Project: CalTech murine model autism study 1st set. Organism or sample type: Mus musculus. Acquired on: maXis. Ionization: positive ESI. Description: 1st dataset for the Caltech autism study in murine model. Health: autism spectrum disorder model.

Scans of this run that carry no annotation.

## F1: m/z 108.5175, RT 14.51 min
m/z	intensity
97.9549	100
96.0099	83
80.0501	81
77.9984	78
90.9069	58
97.9724	33

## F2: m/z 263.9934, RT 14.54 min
m/z	intensity
175.9771	100
221.9826	88
193.9900	31
203.9711	25
163.0168	21
146.9576	20
239.9868	20
91.0558	19
149.9933	16
157.9659	16
160.9865	14
132.9571	13
131.9883	12
201.9922	12
223.0415	12
231.9692	12
189.9707	11
114.9475	11
132.9960	11
190.9881	11
147.9934	10
174.8998	10

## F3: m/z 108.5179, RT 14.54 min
m/z	intensity
98.5133	100
97.5146	26
106.5197	13
77.9973	10
87.0033	10
77.4875	8

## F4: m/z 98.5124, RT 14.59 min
m/z	intensity
87.0054	100
86.0118	61
90.0076	41

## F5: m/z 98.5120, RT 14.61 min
m/z	intensity
87.0033	100
89.1028	31

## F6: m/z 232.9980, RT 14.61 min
m/z	intensity
191.9728	100
150.9328	26
190.9630	23
148.9761	21
173.9636	21
150.9671	20
189.9762	20
132.9546	18
115.9533	14
192.9543	14
209.9817	14
156.9645	13
185.9729	13
146.9905	12
118.9396	11
149.9747	11
144.9553	10
154.9782	10
214.9991	10
142.9539	10
187.0800	10
158.9327	9

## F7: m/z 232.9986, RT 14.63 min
m/z	intensity
191.9707	100
150.9674	29
192.9725	24
208.9895	23
132.9593	22
190.9848	17
190.9597	16
172.1060	15
149.9656	15
219.0498	13
131.9700	13
193.0500	12
192.9399	11
99.9869	10
163.0202	10
173.9597	10
204.9742	10
111.9662	9
162.9694	9
174.9670	9
176.9412	9
209.0343	8

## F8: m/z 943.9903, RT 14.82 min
m/z	intensity
943.9897	100
736.7843	14
755.7665	13
402.4710	11
812.7064	11
481.7431	10
542.7197	10
532.7491	10
707.8516	10
572.7888	9
595.6727	8
595.8105	8
749.8143	8
652.4449	7
709.5869	7
784.6611	7
824.0504	7
803.7308	6
854.8959	6
591.7075	6
776.7675	6
614.6328	5

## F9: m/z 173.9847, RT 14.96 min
m/z	intensity
132.9572	100
150.9688	84
155.9748	75
173.9834	75
111.9849	38
121.0071	29
90.9474	28
142.9511	24
131.9263	19
149.9659	15
102.9498	14
81.0680	14
159.9609	13
167.0153	13
140.9569	13
131.9653	12
130.9622	11
132.0040	11
134.9601	11
100.9456	10
148.9992	10
98.9759	10

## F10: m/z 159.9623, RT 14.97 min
m/z	intensity
98.9758	100
116.9859	44
134.9960	23
97.9683	11
115.9781	6
90.0595	6
124.9728	6
106.9926	6
144.0468	5
149.9715	5
90.9476	5
118.9421	5
125.0008	5
116.9576	5
118.9685	5
133.9883	5
113.9647	4
154.9614	4
131.0195	4
134.9429	4
153.0064	4
89.0132	4

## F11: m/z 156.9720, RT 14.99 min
m/z	intensity
132.9583	100
150.9692	56
98.9760	50
111.9843	30
142.9552	28
90.9493	18
116.9884	11
129.9940	8
100.9443	8
134.9999	7
131.9534	5
133.9499	5
128.9474	4
142.0182	3
134.9601	3

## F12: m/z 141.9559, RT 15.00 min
m/z	intensity
98.9752	100
116.9889	27
132.9570	15
125.9627	12
99.9794	12
133.9643	11
80.0243	10
140.0787	7
130.9570	7
97.9680	7
90.9486	7
97.0670	6
101.0154	6
101.9966	6
128.9383	6
130.0287	6
101.9471	5
113.9664	5
96.9700	4
119.0189	4
135.0007	4

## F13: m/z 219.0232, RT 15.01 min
m/z	intensity
98.9766	100
217.1036	28
191.9970	25
177.0112	22
155.9785	16
174.9900	15
158.9971	14
158.0112	13
195.0194	13
132.9614	13
157.9869	12
116.9843	11
156.9776	11
173.9841	11
196.0240	11
151.9675	10
208.9279	10
142.9535	10
99.0780	9
181.0295	9
159.9692	9
105.0089	9

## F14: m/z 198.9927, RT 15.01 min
m/z	intensity
155.9741	100
173.9851	94
98.9761	89
132.9588	40
150.9685	37
116.9864	23
111.9833	22
90.9507	18
175.9863	15
142.9532	13
174.9861	13
100.9431	12
157.9751	11
136.9556	7
177.0125	7
118.9409	7
134.9990	6
156.9749	6
159.9649	5
158.9926	5
108.9603	5
126.9697	4

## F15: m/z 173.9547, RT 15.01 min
m/z	intensity
132.9581	100
155.9738	58
98.9750	49
90.9465	42
150.9686	34
142.9535	34
111.9835	23
100.9427	19
128.9865	16
116.9847	14
131.9279	14
90.9047	12
151.9384	10
153.0728	10
134.9946	9
157.9817	8
84.9375	8
131.9697	8
145.0378	7
148.9712	7
154.9689	7
112.9848	7
